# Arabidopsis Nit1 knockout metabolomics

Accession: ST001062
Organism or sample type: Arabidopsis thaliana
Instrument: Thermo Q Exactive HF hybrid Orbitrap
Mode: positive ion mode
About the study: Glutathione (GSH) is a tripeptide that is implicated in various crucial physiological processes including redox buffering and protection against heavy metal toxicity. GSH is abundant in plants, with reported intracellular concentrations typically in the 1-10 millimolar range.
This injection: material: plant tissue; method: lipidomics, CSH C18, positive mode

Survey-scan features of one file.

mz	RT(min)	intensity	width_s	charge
214.0701	11.22	3.6e5	3	-
429.2408	11.23	3.2e5	4	-
213.2319	11.26	3.3e5	4	-
214.0334	11.28	4.2e5	21	-
727.6380	11.29	2.4e6	4	1
1006.8966	11.29	6.5e5	3	1
135.0840	11.30	3.5e5	10	-
214.1443	11.31	3.4e5	9	-
214.1021	11.32	1.5e6	45	-
130.1618	11.32	5.6e5	5	-
214.1092	11.33	3.5e5	6	-
214.1484	11.33	3.6e5	5	-
131.1626	11.34	2.8e6	15	-
369.3525	11.36	4.0e5	4	-
209.0812	11.37	1.7e6	3	-
191.0707	11.37	1.6e6	2	1
858.8081	11.37	1.1e6	3	1
258.0980	11.37	1.0e6	249	-
323.1971	11.37	6.5e5	65	-
863.7630	11.37	6.0e5	3	1
898.8385	11.37	5.7e5	2	1
279.1415	11.37	5.5e5	165	-
371.2410	11.37	3.8e5	4	-
435.3224	11.37	3.4e5	8	1
663.4541	11.37	3.2e5	4	1
216.9230	11.38	1.0e6	139	-
167.0341	11.38	6.9e5	3	-
211.1939	11.38	4.1e5	22	-
236.0724	11.39	2.2e6	39	1
160.0231	11.41	7.0e5	42	-
910.8390	11.41	6.4e5	3	1
214.1453	11.41	4.2e5	9	-
214.0709	11.41	4.1e5	9	-
214.1057	11.41	6.1e5	32	-
214.1490	11.43	3.6e5	7	-
846.8078	11.43	7.9e5	4	-
149.0164	11.43	3.5e5	6	-
545.5094	11.44	9.4e5	4	1
851.7632	11.44	5.9e5	4	1
317.1154	11.46	9.8e5	20	-
130.1615	11.46	5.2e5	8	-
847.8109	11.46	5.0e5	3	1
258.1502	11.46	3.5e5	14	-
691.4190	11.47	3.7e5	4	1
198.1770	11.47	3.4e5	4	-
226.9517	11.49	1.0e6	162	-
380.2800	11.50	8.5e5	130	-
976.8857	11.50	7.6e5	4	1
579.2937	11.50	7.0e5	13	-
214.1091	11.50	4.5e5	13	-
1048.9054	11.50	4.0e5	3	-
214.0334	11.52	4.0e5	8	-
545.5093	11.53	1.0e6	4	1
880.8334	11.53	3.2e5	3	1
130.1615	11.58	4.8e5	3	-
151.0278	11.59	3.6e5	24	-
214.0743	11.60	7.1e5	8	-
279.1776	11.60	5.8e5	140	-
1059.0003	11.60	4.1e5	4	1
367.2679	11.61	1.1e6	71	-
279.1456	11.62	4.3e5	9	-
214.0803	11.62	1.8e6	4	-
214.1456	11.62	3.6e5	6	-
745.6275	11.65	1.2e6	3	-
179.1796	11.65	6.5e5	5	-
447.3477	11.65	5.8e5	7	-
130.1620	11.65	4.6e5	5	-
752.7241	11.65	4.2e5	5	-
181.1710	11.65	4.0e6	4	2
175.1484	11.65	3.9e6	4	1
257.2267	11.65	3.9e6	4	-
135.1170	11.65	3.6e6	3	-
386.3784	11.65	3.2e6	2	-
707.6717	11.65	3.2e6	4	1
203.1797	11.65	2.7e6	4	1
181.1762	11.65	2.7e6	4	2
149.1328	11.65	2.6e6	4	-
189.1640	11.65	2.6e6	4	-
219.2111	11.65	2.4e6	4	-
287.2738	11.65	2.2e6	4	-
259.2424	11.65	2.2e6	5	1
181.4218	11.65	2.2e6	4	-
229.1955	11.65	2.0e6	4	-
247.2424	11.65	1.8e6	4	-
233.2268	11.65	1.8e6	5	1
215.1798	11.65	1.6e6	4	-
313.2893	11.65	1.6e6	4	1
285.2580	11.65	1.6e6	4	1
217.1953	11.65	1.5e6	4	-
273.2580	11.65	1.5e6	4	1
378.1782	11.65	1.5e6	3	-
205.1955	11.65	1.4e6	4	-
181.4269	11.65	1.4e6	4	-
360.8308	11.65	1.3e6	3	-
367.4035	11.65	1.3e6	3	-
725.6254	11.65	1.2e6	5	-
271.2423	11.65	1.2e6	2	-
737.6959	11.65	1.2e6	2	-
201.1641	11.65	1.1e6	2	-
479.3934	11.65	9.7e5	8	-
